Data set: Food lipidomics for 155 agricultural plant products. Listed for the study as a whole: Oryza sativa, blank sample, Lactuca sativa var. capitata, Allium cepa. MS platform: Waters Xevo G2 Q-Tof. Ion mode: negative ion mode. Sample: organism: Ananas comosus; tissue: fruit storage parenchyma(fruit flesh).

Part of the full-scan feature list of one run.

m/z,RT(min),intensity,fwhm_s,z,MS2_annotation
766.532,4.41,7.3e2,2,1,
411.386,4.42,1.9e3,5,1,
794.549,4.45,1.4e3,6,-,
716.523,4.47,2.2e4,6,1,PE 34:1; C39H76NO8P [M-H]-
825.574,4.47,3.9e3,6,1,
842.569,4.47,1.1e3,8,-,
1435.060,4.47,7.4e2,4,-,
804.576,4.50,2.4e4,8,1,
133.012,4.50,1.7e3,20,-,
978.656,4.50,7.1e2,7,-,
815.608,4.53,7.2e3,7,1,
929.586,4.53,1.8e3,6,-,
928.588,4.53,1.7e3,6,-,
769.598,4.55,2.2e3,8,-,
770.586,4.55,1.5e3,7,-,
830.590,4.58,1.7e4,10,1,PC 36:2; C44H84NO8P [M+HCOO]-
742.538,4.58,6.9e3,8,1,
792.611,4.58,2.6e3,9,-,
821.567,4.60,1.2e3,12,1,
847.582,4.62,1.0e3,10,-,
816.616,4.65,6.8e3,5,1,
833.607,4.65,3.3e3,5,1,
806.591,4.65,3.2e3,6,-,
770.615,4.65,2.4e3,5,-,
671.464,4.65,1.6e3,23,1,
930.591,4.65,1.3e3,3,1,
808.583,4.65,1.1e3,7,-,
815.584,4.65,9.8e2,4,-,
809.599,4.65,8.9e2,4,1,
818.566,4.67,5.0e3,9,-,
915.553,4.67,1.7e3,5,1,
840.589,4.67,9.2e2,3,-,
801.572,4.69,2.4e4,5,1,
581.525,4.69,5.5e3,4,1,
791.546,4.69,4.1e3,5,1,
695.468,4.70,1.4e3,9,-,
991.660,4.70,2.7e3,5,1,
991.653,4.71,2.5e3,7,1,
109.038,4.71,1.1e3,5,-,
699.503,4.71,9.0e2,7,-,
697.483,4.72,8.0e2,16,-,
827.586,4.75,1.6e4,4,1,
941.555,4.75,1.1e3,3,-,
782.601,4.75,9.3e2,4,-,
817.558,4.76,3.4e3,4,-,
819.563,4.76,1.9e3,11,-,
845.592,4.76,1.8e3,7,-,
1017.663,4.76,1.1e3,3,-,
782.614,4.76,9.6e2,6,-,
180.840,4.76,8.2e2,5,-,
781.584,4.76,7.1e2,3,-,
844.579,4.77,3.5e3,6,1,
820.563,4.77,1.7e3,15,-,
941.569,4.78,1.0e3,3,-,
1328.836,4.80,1.9e3,4,1,
664.412,4.80,9.1e2,3,-,
1365.811,4.81,1.4e3,2,1,
671.463,4.82,1.6e3,6,-,
674.479,4.82,7.7e2,5,-,
1374.837,4.82,7.2e2,4,-,
1364.804,4.83,8.8e2,2,-,
700.504,4.83,9.7e2,4,-,
829.582,4.83,8.2e2,1,-,
178.841,4.83,2.6e3,27,-,
670.454,4.83,7.3e2,4,-,
840.578,4.84,8.5e2,2,-,
180.838,4.86,1.2e3,10,-,
672.465,4.87,8.8e2,5,-,
832.585,4.87,7.3e2,3,-,
669.447,4.87,1.6e3,15,-,
805.577,4.87,1.0e3,4,-,
804.568,4.89,1.4e3,5,-,
815.591,4.89,9.3e2,2,-,
776.619,4.90,2.9e3,3,1,
699.496,4.90,1.8e3,9,-,
109.040,4.90,1.1e3,16,-,
671.466,4.92,1.6e3,7,-,
697.480,4.92,1.2e3,5,-,
744.558,4.92,7.4e2,5,1,
842.587,4.92,1.8e3,2,-,
744.547,4.93,1.1e3,3,-,
700.494,4.93,9.5e2,2,-,
830.586,4.97,1.2e3,2,1,
842.615,4.97,3.5e3,4,-,
832.604,4.97,2.4e3,5,-,
545.419,4.97,1.7e3,4,1,
859.618,4.97,1.6e3,3,1,
956.611,4.97,1.1e3,3,-,
770.564,4.98,7.8e2,3,1,
843.621,4.98,2.7e3,3,1,
833.607,4.98,1.1e3,5,-,
833.592,4.99,1.5e3,3,-,
853.619,4.99,7.6e2,2,-,
673.480,5.00,2.3e3,13,1,
1343.842,5.00,1.1e3,3,-,
671.458,5.00,1.7e3,3,-,
859.625,5.00,1.4e3,2,-,
820.643,5.01,2.6e3,6,1,
1342.843,5.01,1.5e3,3,-,
674.486,5.01,7.5e2,2,-,
191.019,5.01,7.7e2,5,-,
1378.790,5.02,9.8e2,3,-,
693.916,5.03,7.6e2,2,2,
671.465,5.04,1.7e3,9,-,
133.013,5.04,1.1e3,3,-,
109.041,5.06,1.0e3,6,-,
770.569,5.06,7.7e2,5,-,
804.573,5.08,1.5e3,2,-,
669.447,5.09,1.4e3,5,-,
843.587,5.09,7.2e2,5,-,
819.579,5.10,1.3e3,2,-,
829.600,5.11,3.5e3,4,1,
700.499,5.12,9.7e2,10,-,
790.634,5.12,1.5e3,3,1,
133.014,5.12,1.1e3,4,-,
846.603,5.12,1.0e3,3,-,
609.557,5.14,3.5e3,4,-,
699.494,5.14,2.0e3,13,-,
842.583,5.14,9.4e2,2,-,
674.486,5.15,1.2e3,9,-,
176.843,5.15,1.8e3,17,-,
191.019,5.15,8.2e2,5,-,
697.480,5.15,1.1e3,3,-,
610.560,5.16,1.5e3,4,-,
626.546,5.16,1.5e3,3,1,
599.535,5.16,8.6e2,3,-,
790.630,5.16,8.0e2,2,-,
673.473,5.16,2.2e3,2,-,
869.610,5.16,2.1e3,8,-,
180.838,5.16,1.1e3,8,-,
700.499,5.16,7.1e2,7,-,
855.619,5.17,1.6e3,3,-,
669.450,5.17,1.2e3,5,-,
857.624,5.18,7.4e2,2,-,
868.605,5.18,3.5e3,8,-,
142.881,5.18,9.1e2,1,-,
158.975,5.18,1.7e3,16,-,
1356.859,5.22,1.5e3,3,-,
1357.862,5.23,9.4e2,4,-,
1392.832,5.24,7.4e2,3,-,
695.472,5.24,7.0e2,4,-,
699.498,5.26,1.5e3,3,-,
1002.658,5.26,2.7e3,3,1,
879.652,5.26,2.5e3,4,1,
906.669,5.26,2.0e3,4,-,
669.444,5.26,8.5e2,3,-,
976.692,5.26,7.7e2,4,1,
142.877,5.27,8.1e2,4,-,
888.674,5.28,6.5e3,5,1,C49H94NO12-
940.644,5.28,9.5e2,5,-,
878.648,5.28,4.6e3,4,-,
905.666,5.28,4.3e3,4,-,
842.674,5.28,3.3e3,4,1,
671.466,5.29,1.0e3,2,-,
856.609,5.29,8.9e2,4,-,
1002.646,5.31,1.9e3,1,-,
697.478,5.32,8.4e2,9,-,
844.612,5.33,9.2e2,2,-,
699.491,5.33,1.7e3,6,1,
805.660,5.33,7.7e2,1,-,
671.464,5.33,1.2e3,17,-,
669.445,5.34,8.9e2,1,-,
180.839,5.35,1.5e3,3,-,
805.646,5.35,1.0e3,2,-,
673.478,5.36,2.1e3,5,-,
804.649,5.37,1.7e3,4,-,
672.468,5.37,7.4e2,7,-,
669.448,5.41,1.1e3,7,-,
872.625,5.42,1.0e3,3,-,
870.623,5.42,6.7e3,2,-,PS 42:2; C48H90NO10P [M-H]-
673.482,5.43,1.7e3,20,-,
859.608,5.43,9.8e2,4,-,
922.634,5.43,7.3e2,3,-,
870.636,5.44,7.2e3,5,1,
734.608,5.44,1.3e3,5,-,
858.619,5.44,1.3e3,6,-,
744.638,5.44,1.1e3,4,-,
698.634,5.45,1.9e3,3,-,
860.636,5.45,1.7e3,5,-,
887.657,5.45,1.5e3,5,-,
1021.722,5.45,1.3e3,5,1,
761.631,5.45,1.2e3,5,-,
824.669,5.45,1.1e3,4,-,
573.455,5.45,7.9e2,6,-,
180.839,5.46,1.0e3,3,-,
984.640,5.46,8.7e2,5,-,
862.634,5.46,7.9e2,5,-,
671.474,5.47,8.7e2,5,1,
100.934,5.47,1.4e3,4,-,
670.462,5.48,7.3e2,4,-,
919.684,5.51,2.8e3,4,1,
904.701,5.51,1.4e3,2,-,
895.669,5.51,9.4e2,2,-,
893.674,5.52,1.9e3,4,-,
856.684,5.52,1.5e3,5,1,
1018.682,5.52,1.0e3,1,1,
178.842,5.52,2.7e3,57,-,
1016.670,5.52,1.9e3,3,1,
902.696,5.53,4.7e3,5,1,
954.655,5.53,7.7e2,4,-,
